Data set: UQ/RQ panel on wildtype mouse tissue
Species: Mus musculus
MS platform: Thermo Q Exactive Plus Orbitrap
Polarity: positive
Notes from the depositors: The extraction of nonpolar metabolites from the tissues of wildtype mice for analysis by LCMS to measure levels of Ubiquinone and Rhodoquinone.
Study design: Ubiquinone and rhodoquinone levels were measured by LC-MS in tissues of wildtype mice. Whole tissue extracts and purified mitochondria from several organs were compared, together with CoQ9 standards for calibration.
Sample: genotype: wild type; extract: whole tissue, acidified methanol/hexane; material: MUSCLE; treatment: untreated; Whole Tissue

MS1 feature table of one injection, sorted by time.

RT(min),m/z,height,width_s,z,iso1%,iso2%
6.19,825.575,2.3e4,9,-,-,-
6.21,654.611,3.5e4,10,-,-,-
6.21,837.573,2.9e4,8,-,-,-
6.22,814.653,3.9e4,9,-,-,-
6.22,800.570,3.1e4,26,-,-,-
6.22,636.590,2.9e4,16,-,-,-
6.22,624.595,2.8e4,40,-,-,-
6.22,995.715,2.6e4,7,-,-,-
6.23,890.658,4.3e4,36,-,-,-
6.23,967.694,4.1e4,9,-,-,-
6.23,856.644,3.9e4,16,-,-,-
6.23,827.600,3.6e4,22,-,-,-
6.23,694.636,3.1e4,35,-,-,-
6.23,950.650,2.7e4,3,-,-,-
6.23,810.548,2.7e4,28,-,-,-
6.23,809.560,2.6e4,7,-,-,-
6.23,600.470,2.5e4,18,-,-,-
6.23,715.443,2.3e4,19,-,-,-
6.23,704.513,2.2e4,28,-,-,-
6.24,947.707,5.3e4,20,-,-,-
6.24,949.806,5.2e4,8,1,51,-
6.24,813.618,4.0e4,9,-,-,-
6.24,769.609,3.7e4,24,-,-,-
6.24,859.687,3.6e4,7,1,65,-
6.24,802.615,3.5e4,7,-,-,-
6.24,675.508,3.4e4,5,-,-,-
6.24,755.562,3.3e4,26,-,-,-
6.24,793.553,3.3e4,7,-,-,-
6.24,853.613,3.3e4,6,-,-,-
6.24,801.481,2.8e4,6,-,-,-
6.24,608.588,2.8e4,5,-,-,-
6.24,674.503,2.7e4,21,-,-,-
6.24,748.528,2.6e4,11,-,-,-
6.24,627.385,2.6e4,11,-,-,-
6.24,761.574,2.3e4,6,-,-,-
6.24,667.408,2.3e4,2,-,-,-
6.24,960.721,2.3e4,28,-,-,-
6.24,703.512,2.2e4,5,-,-,-
6.24,995.699,2.2e4,10,-,-,-
6.24,804.594,2.1e4,4,-,-,-
6.25,795.625,2.5e4,7,-,-,-
6.26,961.713,3.4e4,12,-,-,-
6.28,733.552,2.6e4,31,-,-,-
6.28,660.508,2.2e4,20,-,-,-
6.28,777.565,2.2e4,6,-,-,-
6.29,814.641,3.8e4,4,1,82,-
6.29,845.627,3.7e4,9,-,-,-
6.29,798.671,2.8e4,14,-,-,-
6.29,956.731,2.3e4,4,-,-,-
6.29,635.440,2.3e4,4,-,-,-
6.30,671.470,4.8e4,103,-,-,-
6.30,679.467,4.6e4,18,-,-,-
6.30,655.383,4.3e4,7,-,-,-
6.30,879.605,4.0e4,6,-,-,-
6.30,817.603,4.0e4,4,-,-,-
6.30,796.643,3.4e4,11,-,-,-
6.30,609.362,2.6e4,4,-,-,-
6.30,786.582,2.6e4,8,-,-,-
6.30,964.721,2.5e4,34,-,-,-
6.30,639.345,2.4e4,27,-,-,-
6.30,603.452,2.4e4,6,-,-,-
6.30,691.487,2.4e4,6,-,-,-
6.30,854.721,2.4e4,17,-,-,-
6.30,948.680,2.2e4,4,-,-,-
6.31,676.442,3.9e4,11,-,-,-
6.31,856.624,2.7e4,12,-,-,-
6.31,855.740,2.6e4,3,-,-,-
6.31,823.580,2.2e4,4,-,-,-
6.35,967.681,3.7e4,15,1,60,-
6.35,729.531,3.0e4,122,-,-,-
6.35,751.512,2.2e4,8,-,-,-
6.35,689.503,2.2e4,6,-,-,-
6.35,756.569,2.2e4,7,-,-,-
6.36,747.526,5.2e4,20,-,-,-
6.36,677.467,5.1e4,13,-,-,-
6.36,602.520,4.8e4,8,-,-,-
6.36,655.490,4.3e4,30,-,-,-
6.36,650.431,4.3e4,14,-,-,-
6.36,837.593,3.9e4,23,-,-,-
6.36,802.607,3.8e4,27,-,-,-
6.36,855.612,3.8e4,10,-,-,-
6.36,651.440,3.4e4,12,-,-,-
6.36,962.704,3.3e4,15,-,-,-
6.36,623.372,3.2e4,18,-,-,-
6.36,608.580,3.1e4,24,-,-,-
6.36,821.602,3.0e4,9,-,-,-
6.36,950.691,3.0e4,6,-,-,-
6.36,786.598,3.0e4,8,-,-,-
6.36,875.780,2.9e4,12,-,-,-
6.36,829.613,2.9e4,6,-,-,-
6.36,833.592,2.8e4,32,1,54,-
6.36,771.606,2.7e4,26,-,-,-
6.36,797.549,2.6e4,4,-,-,-
6.36,691.496,2.6e4,15,-,-,-
6.36,627.592,2.6e4,20,-,-,-
6.36,646.628,2.6e4,22,-,-,-
6.36,731.424,2.4e4,7,-,-,-
6.36,965.729,2.4e4,4,-,-,-
6.36,646.459,2.4e4,17,-,-,-
6.36,667.405,2.3e4,3,-,-,-
6.36,856.758,2.3e4,8,-,-,-
6.36,987.722,2.1e4,7,1,96,-
6.36,746.565,2.0e4,3,-,-,-
6.37,722.504,4.7e4,207,-,-,-
6.37,605.402,4.2e4,6,-,-,-
6.37,683.431,3.7e4,10,-,-,-
6.37,814.652,3.6e4,6,-,-,-
6.37,888.766,3.4e4,5,-,-,-
6.37,796.666,3.1e4,34,-,-,-
6.37,792.546,3.0e4,32,-,-,-
6.37,801.480,2.7e4,11,-,-,-
6.37,938.240,2.7e4,9,-,-,-
6.37,600.487,2.6e4,10,-,-,-
6.37,727.469,2.6e4,6,-,-,-
6.37,781.603,2.6e4,8,-,-,-
6.37,744.577,2.2e4,17,-,-,-
6.37,749.535,2.1e4,25,-,-,-
6.38,963.711,3.5e4,17,-,-,-
6.38,925.237,3.3e4,8,1,57,-
6.38,880.745,3.0e4,14,-,-,-
6.38,849.608,2.2e4,8,-,-,-
6.38,880.621,2.2e4,5,-,-,-
6.38,912.224,2.2e4,9,1,71,-
6.38,818.593,2.2e4,41,-,-,-
6.44,815.642,4.8e4,10,-,-,-
6.44,705.511,2.5e4,22,1,55,-
6.44,777.576,2.5e4,15,-,-,-
6.45,928.712,4.8e4,20,-,-,-
6.45,955.757,4.6e4,2,-,-,-
6.45,683.446,3.5e4,9,-,-,-
6.45,816.668,3.5e4,7,-,-,-
6.45,659.515,3.3e4,10,-,-,-
6.45,661.436,3.2e4,4,-,-,-
6.45,755.550,2.9e4,4,-,-,-
6.45,783.618,2.8e4,6,-,-,-
6.45,609.353,2.7e4,23,-,-,-
6.45,623.378,2.7e4,6,-,-,-
6.45,977.693,2.6e4,24,-,-,-
6.45,804.603,2.6e4,15,-,-,-
6.45,849.596,2.5e4,7,-,-,-
6.45,800.560,2.3e4,7,-,-,-
6.45,751.499,2.3e4,6,-,-,-
6.45,746.551,2.3e4,16,-,-,-
6.45,735.518,2.1e4,6,-,-,-
6.45,749.526,2.0e4,6,-,-,-
6.46,674.503,2.2e4,7,-,-,-
6.47,944.726,4.2e4,12,-,-,-
6.47,956.778,3.0e4,7,-,-,-
6.48,785.576,5.1e4,27,-,-,-
6.48,811.580,4.3e4,25,-,-,-
6.48,757.597,4.2e4,7,-,-,-
6.48,797.565,4.2e4,11,-,-,-
6.48,942.726,4.1e4,13,-,-,-
6.48,803.606,4.0e4,34,-,-,-
6.48,675.497,3.9e4,7,-,-,-
6.48,789.606,2.6e4,7,-,-,-
6.48,795.619,2.5e4,4,-,-,-
6.48,862.613,2.4e4,7,-,-,-
6.48,753.492,2.3e4,6,-,-,-
6.48,805.581,2.2e4,6,-,-,-
6.50,654.612,2.6e4,13,-,-,-
6.50,726.461,2.5e4,19,-,-,-
6.50,731.405,2.3e4,8,-,-,-
6.50,600.476,2.2e4,10,-,-,-
6.51,955.764,5.2e4,15,-,-,-
6.51,843.721,4.3e4,18,-,-,-
6.51,733.555,2.6e4,24,-,-,-
6.51,950.816,2.5e4,5,-,-,-
6.51,979.700,2.0e4,34,-,-,-
6.52,888.770,2.9e4,5,-,-,-
6.53,766.522,2.8e4,42,-,-,-
6.53,723.501,2.3e4,31,-,-,-
6.53,831.632,2.2e4,18,-,-,-
6.54,972.748,4.6e4,28,-,-,-
6.54,859.690,4.4e4,26,-,-,-
6.54,648.474,4.0e4,32,-,-,-
6.54,616.591,3.9e4,23,-,-,-
6.54,963.727,3.5e4,5,-,-,-
6.54,864.627,3.4e4,25,-,-,-
6.54,753.495,2.9e4,9,1,41,-
6.54,636.591,2.8e4,17,-,-,-
6.54,699.412,2.7e4,7,-,-,-
6.54,838.606,2.6e4,6,-,-,-
6.54,681.494,2.2e4,15,-,-,-
6.54,687.521,2.2e4,11,-,-,-
6.55,761.579,2.6e4,20,-,-,-
6.55,783.583,2.5e4,5,-,-,-
6.56,757.573,4.6e4,6,-,-,-
6.56,845.622,4.6e4,15,-,-,-
6.56,605.406,4.2e4,20,-,-,-
6.56,952.687,4.0e4,7,-,-,-
6.56,901.679,4.0e4,13,-,-,-
6.56,604.607,3.9e4,23,-,-,-
6.56,755.560,3.7e4,14,-,-,-
6.56,803.610,3.7e4,18,-,-,-
6.56,655.390,3.4e4,4,-,-,-
6.56,788.601,3.3e4,10,-,-,-
6.56,853.595,3.3e4,12,-,-,-
6.56,809.560,3.1e4,12,-,-,-
6.56,800.570,3.1e4,7,-,-,-
6.56,654.603,2.8e4,7,-,-,-
6.56,731.423,2.4e4,16,-,-,-
6.56,633.436,2.4e4,14,-,-,-
6.56,627.602,2.2e4,6,-,-,-
6.56,703.520,2.1e4,15,-,-,-
6.56,830.624,2.1e4,22,-,-,-
6.57,670.621,2.7e4,18,-,-,-
6.57,957.730,2.7e4,7,-,-,-
6.58,962.704,2.4e4,6,-,-,-
6.59,843.698,3.0e4,6,-,-,-
6.59,654.612,2.8e4,4,-,-,-
6.59,674.497,2.3e4,9,-,-,-
6.59,823.579,2.2e4,4,-,-,-
6.60,639.432,2.3e4,6,-,-,-
6.61,814.644,4.0e4,17,-,-,-
6.61,785.577,3.8e4,6,-,-,-
6.61,675.509,3.5e4,15,-,-,-
6.61,959.716,3.4e4,41,-,-,-
6.61,688.528,3.1e4,89,-,-,-
6.61,655.479,3.1e4,9,-,-,-
6.61,812.635,2.4e4,23,-,-,-
6.62,769.596,2.8e4,5,-,-,-
6.62,727.471,2.4e4,4,-,-,-
6.63,860.787,3.8e4,7,-,-,-
6.63,784.613,2.1e4,5,-,-,-
6.65,789.561,2.5e4,6,-,-,-
6.65,707.473,2.2e4,9,-,-,-
6.66,944.720,4.1e4,11,-,-,-
6.66,813.607,4.0e4,14,-,-,-
6.66,888.771,3.8e4,3,-,-,-
6.66,797.641,3.4e4,7,-,-,-
6.66,967.696,3.4e4,18,-,-,-
6.66,675.500,3.3e4,9,-,-,-
6.66,702.415,3.2e4,8,-,-,-
6.66,900.683,3.1e4,17,-,-,-
6.66,957.719,3.0e4,4,-,-,-
6.66,753.502,2.9e4,3,-,-,-
6.66,629.619,2.9e4,16,-,-,-
6.66,834.756,2.5e4,7,1,46,-
6.66,777.579,2.1e4,4,-,-,-
6.67,664.625,4.5e4,20,-,-,-
6.67,853.608,2.2e4,8,-,-,-
6.68,837.586,3.7e4,17,-,-,-
6.68,969.717,3.2e4,14,-,-,-
6.68,815.644,2.8e4,9,-,-,-
6.69,799.573,5.1e4,21,-,-,-
6.69,757.597,3.9e4,17,-,-,-
6.69,827.599,3.4e4,14,-,-,-
6.69,640.607,3.4e4,7,-,-,-
6.69,682.644,3.3e4,20,-,-,-
6.69,950.657,3.2e4,14,-,-,-
6.69,795.630,2.7e4,9,-,-,-
6.69,864.633,2.7e4,5,-,-,-
6.69,727.457,2.6e4,4,-,-,-
6.69,771.605,2.5e4,11,-,-,-
6.69,977.700,2.5e4,13,-,-,-
6.69,846.624,2.5e4,18,-,-,-
6.69,600.471,2.3e4,23,-,-,-
6.69,844.724,2.2e4,5,-,-,-
6.69,851.596,2.0e4,9,-,-,-
6.70,681.492,2.3e4,12,-,-,-
6.71,737.548,3.4e4,4,-,-,-
6.71,817.598,3.1e4,8,-,-,-
6.73,643.369,3.7e4,2,-,-,-
6.73,783.612,3.3e4,7,-,-,-
6.73,798.676,2.8e4,6,-,-,-
6.73,792.553,2.5e4,7,-,-,-
6.73,687.538,2.4e4,2,-,-,-
6.73,968.684,2.2e4,7,-,-,-
6.73,810.549,2.1e4,3,-,-,-
6.73,639.346,2.1e4,7,-,-,-
6.77,956.776,2.5e4,4,-,-,-
6.77,652.629,2.3e4,19,-,-,-
6.78,677.473,5.2e4,30,-,-,-
6.78,916.693,4.5e4,21,-,-,-
6.78,973.749,4.3e4,29,-,-,-
6.78,679.470,4.1e4,31,-,-,-
6.78,813.618,4.0e4,2,-,-,-
6.78,847.630,3.3e4,19,-,-,-
6.78,769.610,3.2e4,12,-,-,-
6.78,629.617,2.5e4,12,-,-,-
6.78,851.578,2.4e4,7,-,-,-
6.78,830.621,2.3e4,5,-,-,-
6.78,818.602,2.1e4,7,-,-,-
6.79,650.442,2.8e4,14,-,-,-
6.79,990.735,2.1e4,38,-,-,-
6.80,676.436,2.1e4,7,-,-,-
6.81,659.532,3.6e4,22,-,-,-
6.81,888.746,3.3e4,3,-,-,-
6.81,727.456,2.9e4,4,-,-,-
6.81,676.446,2.6e4,13,-,-,-
6.81,818.589,2.2e4,4,-,-,-
6.83,683.444,3.4e4,24,-,-,-
6.83,979.687,2.2e4,8,-,-,-
6.84,843.689,4.3e4,3,-,-,-
6.84,673.494,4.2e4,6,-,-,-
6.84,813.606,3.9e4,7,-,-,-
6.84,658.507,3.1e4,4,-,-,-
6.84,630.482,2.2e4,66,-,-,-
6.84,761.569,2.2e4,3,-,-,-
6.85,648.468,2.8e4,5,-,-,-
6.85,653.471,2.4e4,14,-,-,-
6.85,940.256,2.4e4,9,-,-,-
6.86,631.475,4.6e4,75,-,-,-
6.86,957.701,2.5e4,7,-,-,-
6.86,927.250,2.2e4,9,1,67,-
6.87,963.721,5.4e4,30,1,74,-
6.87,813.611,5.3e4,16,-,-,-
6.87,773.563,5.3e4,159,-,-,-
6.87,787.587,5.1e4,148,1,65,-
6.87,853.173,4.7e4,10,-,-,-
6.87,667.645,4.7e4,25,-,-,-
6.87,651.443,4.5e4,15,-,-,-
6.87,770.624,4.3e4,44,-,-,-
6.87,605.408,4.3e4,58,1,46,-
6.87,903.638,4.2e4,12,-,-,-
6.87,955.727,4.1e4,20,-,-,-
6.87,611.352,4.1e4,73,1,32,-
6.87,655.487,3.9e4,39,-,-,-
6.87,655.384,3.9e4,40,-,-,-
6.87,643.354,3.8e4,36,-,-,-
6.87,650.435,3.7e4,19,-,-,-
6.87,950.693,3.5e4,4,-,-,-
6.87,623.375,3.4e4,41,1,31,-
6.87,861.622,3.4e4,85,-,-,-
6.87,851.587,3.4e4,7,-,-,-
6.87,648.477,3.3e4,8,-,-,-
6.87,658.512,3.3e4,64,-,-,-
6.87,760.579,3.3e4,121,-,-,-
6.87,836.568,3.2e4,22,-,-,-
6.87,652.446,3.1e4,17,-,-,-
6.87,753.500,3.0e4,6,-,-,-
6.87,833.590,3.0e4,31,-,-,-
6.87,629.608,2.9e4,10,-,-,-
6.87,849.619,2.9e4,16,-,-,-
6.87,800.571,2.7e4,17,-,-,-
6.87,792.548,2.7e4,34,-,-,-
6.87,966.707,2.6e4,7,-,-,-
6.87,795.617,2.5e4,10,-,-,-
6.87,691.494,2.5e4,12,-,-,-
6.87,991.737,2.4e4,11,-,-,-
6.87,735.519,2.4e4,20,-,-,-
6.87,689.487,2.4e4,7,-,-,-
6.87,705.507,2.3e4,9,-,-,-
6.87,956.719,2.3e4,7,-,-,-
6.87,975.735,2.2e4,33,-,-,-
6.87,751.504,2.2e4,28,-,-,-
6.87,801.478,2.2e4,17,-,-,-
6.87,719.488,2.2e4,10,-,-,-
6.87,704.512,2.1e4,26,-,-,-
6.87,968.704,2.1e4,3,-,-,-
6.88,811.579,4.1e4,14,-,-,-
6.88,814.643,4.0e4,28,-,-,-
6.88,758.594,3.3e4,146,-,-,-
6.88,748.536,2.8e4,76,-,-,-
6.88,850.770,2.7e4,4,-,-,-
6.88,661.443,2.6e4,4,-,-,-
6.88,603.451,2.4e4,4,-,-,-
6.88,703.512,2.3e4,9,-,-,-
6.88,960.717,2.3e4,34,-,-,-
6.88,849.609,2.3e4,4,-,-,-
6.88,831.635,2.2e4,17,-,-,-
6.88,662.443,2.1e4,11,-,-,-
6.89,820.601,3.4e4,60,-,-,-
6.89,829.605,3.0e4,16,-,-,-
6.89,755.561,2.9e4,11,-,-,-
6.89,731.422,2.8e4,11,-,-,-
6.89,796.641,2.6e4,9,-,-,-
6.89,691.486,2.3e4,10,-,-,-
6.89,777.573,2.3e4,18,-,-,-
6.89,818.602,2.2e4,7,-,-,-
6.89,830.627,2.2e4,22,-,-,-
6.89,794.615,2.1e4,11,-,-,-
6.90,799.569,5.4e4,24,-,-,-
6.90,965.717,4.4e4,21,-,-,-
6.90,864.628,4.2e4,27,-,-,-
6.90,797.620,4.0e4,6,-,-,-
6.90,855.171,3.9e4,8,1,52,28
6.90,854.170,3.9e4,10,-,-,-
6.90,954.726,3.6e4,36,-,-,-
6.90,699.395,3.5e4,67,-,-,-
6.90,707.473,2.9e4,10,-,-,-
6.90,902.659,2.6e4,4,-,-,-
6.90,667.414,2.1e4,6,-,-,-
6.92,822.772,3.5e4,5,-,-,-
6.92,821.601,3.2e4,14,-,-,-
6.92,733.550,2.4e4,68,-,-,-
6.92,635.432,2.1e4,5,-,-,-
6.93,850.794,3.1e4,6,-,-,-
6.93,873.737,2.3e4,8,-,-,-
6.95,851.599,2.3e4,10,-,-,-
6.96,727.463,2.5e4,19,1,44,-
6.96,646.457,2.1e4,21,-,-,-
6.97,957.696,2.7e4,2,-,-,-
6.97,812.628,2.4e4,6,-,-,-
6.98,888.747,4.2e4,9,-,-,-
6.98,788.608,2.9e4,6,-,-,-
6.98,769.611,2.7e4,13,-,-,-
6.99,954.732,3.0e4,4,-,-,-
6.99,666.461,2.6e4,35,-,-,-
